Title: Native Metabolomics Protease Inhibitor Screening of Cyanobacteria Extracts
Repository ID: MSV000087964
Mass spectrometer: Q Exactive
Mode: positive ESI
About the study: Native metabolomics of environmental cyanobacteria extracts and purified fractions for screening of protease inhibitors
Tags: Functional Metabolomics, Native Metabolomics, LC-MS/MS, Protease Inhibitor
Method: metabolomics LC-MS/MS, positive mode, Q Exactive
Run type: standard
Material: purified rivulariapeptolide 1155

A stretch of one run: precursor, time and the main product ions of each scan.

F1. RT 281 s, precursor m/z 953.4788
(953.4764,40), (503.2272,13), (420.1918,44), (417.2128,31), (334.1765,6)
(326.1483,13), (308.1278,5), (298.1550,6), (295.1665,11), (251.1391,100)
(243.1123,41), (215.1181,29), (187.1229,12), (181.0970,16), (168.1019,34)
(150.0915,42), (140.1071,30), (120.0811,20), (91.9490,7)

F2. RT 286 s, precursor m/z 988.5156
(953.4724,12), (854.4114,8), (836.3918,11), (503.2293,6), (420.1910,17)
(417.2130,66), (334.1755,16), (251.1388,100), (243.1126,6), (181.0970,11)
(168.1019,29), (150.0915,6), (140.1070,29), (91.9539,4), (91.9477,5)

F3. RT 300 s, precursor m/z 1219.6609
(775.4061,6), (620.3293,56), (602.3162,37), (576.3013,8), (443.6853,5)
(436.2444,93), (417.2133,12), (408.2488,16), (352.1867,29), (334.1732,7)
(251.1387,54), (241.1559,12), (223.1443,42), (168.1020,100), (140.1071,52)
(109.8424,4)

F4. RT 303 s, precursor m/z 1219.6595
(1156.5571,6), (1065.7379,6), (1039.5007,9), (649.2736,5), (620.3293,31)
(602.3174,26), (576.2983,9), (537.2884,6), (436.2441,94), (420.1923,7)
(417.2121,14), (408.2494,16), (352.1863,54), (336.0605,5), (334.1761,12)
(308.1604,5), (251.1392,76), (251.1134,6), (241.1546,15), (223.1439,39)
(168.1020,100), (140.1071,54), (91.9490,4)

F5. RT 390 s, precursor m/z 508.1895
(508.1887,100), (463.1310,35), (445.1206,38), (429.0915,5), (371.1014,75)
(359.0286,6), (355.0700,26), (299.0618,56), (297.0825,82), (285.0114,5)
(281.0511,8), (225.0426,7), (223.0636,97), (167.0554,34), (149.0450,24)

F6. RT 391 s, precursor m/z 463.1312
(371.1021,21), (359.0230,5), (355.0700,24), (316.2742,11), (316.2407,18)
(316.1896,7), (299.0619,100), (299.0301,4), (297.0826,36), (285.0091,8)
(281.0513,14), (254.9407,5), (227.0206,6), (225.0426,31), (223.0635,94)
(222.2759,4), (167.0553,21), (149.0449,19), (91.0752,5), (91.0578,5)
(79.0659,9), (79.0618,8), (79.0554,5)

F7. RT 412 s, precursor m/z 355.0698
(355.0698,100), (303.0207,4), (285.0096,40), (268.9773,6), (158.1702,3)
(114.0733,2), (91.9504,6), (91.0580,30)

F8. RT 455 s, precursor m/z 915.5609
(915.5637,100), (845.4109,3), (637.2672,20), (556.9600,3), (550.2579,40)
(506.2683,10), (501.2277,5), (493.0045,3), (491.2429,6), (357.3420,4)
(229.9306,3), (91.9512,4), (81.0649,3)

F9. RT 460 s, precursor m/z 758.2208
(758.2216,63), (503.1075,17), (429.0888,20), (415.0366,17), (359.0283,40)
(355.0699,19), (344.9764,12), (341.0173,5), (299.0616,100), (285.0095,7)
(281.0508,13), (239.0949,23), (225.0430,14), (221.0842,10), (167.0554,21)
(149.0449,15), (91.0579,12)

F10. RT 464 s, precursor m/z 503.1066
(503.1074,44), (415.0370,28), (359.0283,11), (344.9764,12), (316.0085,7)
(299.0619,100), (283.0312,5), (281.0507,15), (239.0948,8), (221.2788,5)
(167.0559,28), (149.0447,18), (136.1815,5), (91.0581,8)

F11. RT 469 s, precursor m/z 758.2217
(758.2213,59), (503.1075,18), (429.0887,20), (415.0359,17), (359.0284,38)
(355.0697,17), (344.9764,11), (341.0176,5), (299.0616,100), (285.0096,8)
(281.0508,13), (239.0949,21), (225.0430,14), (221.0843,9), (167.0554,20)
(149.0448,17), (91.0579,10)

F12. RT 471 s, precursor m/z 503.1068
(503.1078,53), (415.0353,23), (359.0294,15), (344.9763,17), (315.9946,9)
(299.0947,9), (299.0620,100), (283.0284,4), (281.0516,19), (239.0950,12)
(235.0731,5), (234.1774,4), (221.0851,8), (167.0554,31), (166.0655,5)
(149.0445,22), (91.0581,12), (79.0038,5), (79.0000,4)

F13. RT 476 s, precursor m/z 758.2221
(758.2217,64), (503.1071,15), (429.0883,19), (415.0365,17), (359.0283,41)
(355.0699,21), (344.9762,11), (299.0617,100), (285.0092,7), (281.0504,11)
(239.0949,21), (225.0428,10), (221.0841,9), (167.0554,20), (149.0448,18)
(91.0579,10)

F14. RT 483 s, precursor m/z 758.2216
(758.2217,73), (503.1069,18), (429.0889,21), (415.0364,17), (359.0283,38)
(355.0697,19), (344.9768,12), (341.0160,5), (299.0617,100), (285.0097,7)
(281.0506,12), (239.0949,23), (225.0429,14), (221.0844,9), (167.0554,19)
(149.0448,14), (91.0579,9)

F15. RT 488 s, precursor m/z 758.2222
(758.2217,68), (503.1075,17), (429.0889,20), (415.0367,18), (359.0283,39)
(355.0699,20), (344.9765,10), (341.0178,5), (299.0616,100), (285.0092,7)
(281.0509,10), (239.0950,21), (225.0430,11), (221.0844,8), (167.0554,22)
(149.0449,16), (91.0578,10)

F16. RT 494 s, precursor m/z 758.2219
(758.2217,66), (503.1071,17), (429.0890,20), (415.0368,19), (359.0284,40)
(355.0699,20), (344.9764,12), (341.0185,5), (299.0617,100), (285.0099,5)
(281.0513,12), (239.0949,23), (225.0427,12), (221.0844,8), (167.0554,20)
(149.0449,15), (91.0579,12)

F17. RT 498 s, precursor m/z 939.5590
(939.5590,100), (928.0341,4), (839.2581,3), (836.6249,3), (750.2293,3)
(661.2599,18), (629.2356,23), (585.2476,5), (574.2559,4), (573.2463,39)
(557.2550,13), (501.2261,9), (355.0702,5), (315.9624,6), (315.9305,6)
(257.1867,3), (94.9548,3), (86.0916,3), (78.9878,4)

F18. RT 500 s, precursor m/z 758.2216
(758.2219,70), (503.1077,18), (429.0889,18), (415.0369,18), (359.0284,42)
(355.0702,19), (344.9766,12), (299.0617,100), (285.0095,7), (281.0511,12)
(239.0951,22), (225.0429,13), (221.0843,8), (167.0555,22), (149.0450,15)
(91.0579,12)

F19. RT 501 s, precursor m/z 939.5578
(939.5602,100), (866.4553,2), (661.2612,19), (644.9662,2), (629.2366,28)
(574.2520,6), (573.2468,43), (567.2354,3), (557.2519,11), (529.2554,3)
(525.2324,5), (501.2287,10), (497.2309,5), (315.9888,4), (315.9557,6)
(315.9242,3), (304.6921,2), (222.1785,2), (133.9411,2), (131.9449,2)
(78.9903,3)

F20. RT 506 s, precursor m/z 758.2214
(758.2214,75), (503.1076,18), (429.0886,18), (415.0367,18), (359.0283,43)
(355.0696,20), (344.9767,11), (341.0181,5), (299.0616,100), (285.0095,7)
(281.0505,12), (239.0949,24), (225.0428,15), (221.0844,10), (167.0553,23)
(149.0449,14), (91.0579,14)

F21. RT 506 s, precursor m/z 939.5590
(939.5601,100), (718.2723,3), (661.2629,23), (629.2369,35), (601.2455,3)
(585.2532,3), (574.2549,7), (573.2472,44), (557.2517,17), (515.2391,4)
(501.2274,8), (497.2318,5), (315.9503,6), (315.9163,5), (257.7635,2)
(111.9536,3), (101.1071,3), (78.9847,3), (78.9806,2), (78.0972,2)

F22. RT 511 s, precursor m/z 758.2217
(758.2215,76), (503.1080,18), (429.0889,22), (415.0361,19), (359.0282,37)
(355.0700,19), (344.9764,11), (341.0182,4), (299.0616,100), (285.0093,7)
(281.0509,14), (239.0947,22), (225.0427,11), (221.0847,10), (167.0555,22)
(149.0446,15), (91.0578,13)

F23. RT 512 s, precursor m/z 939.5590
(939.5603,100), (661.2632,20), (629.2364,30), (573.3211,4), (573.2458,42)
(557.2509,13), (515.2408,5), (501.2278,9), (497.2333,6), (126.1310,3)
(91.9504,7)
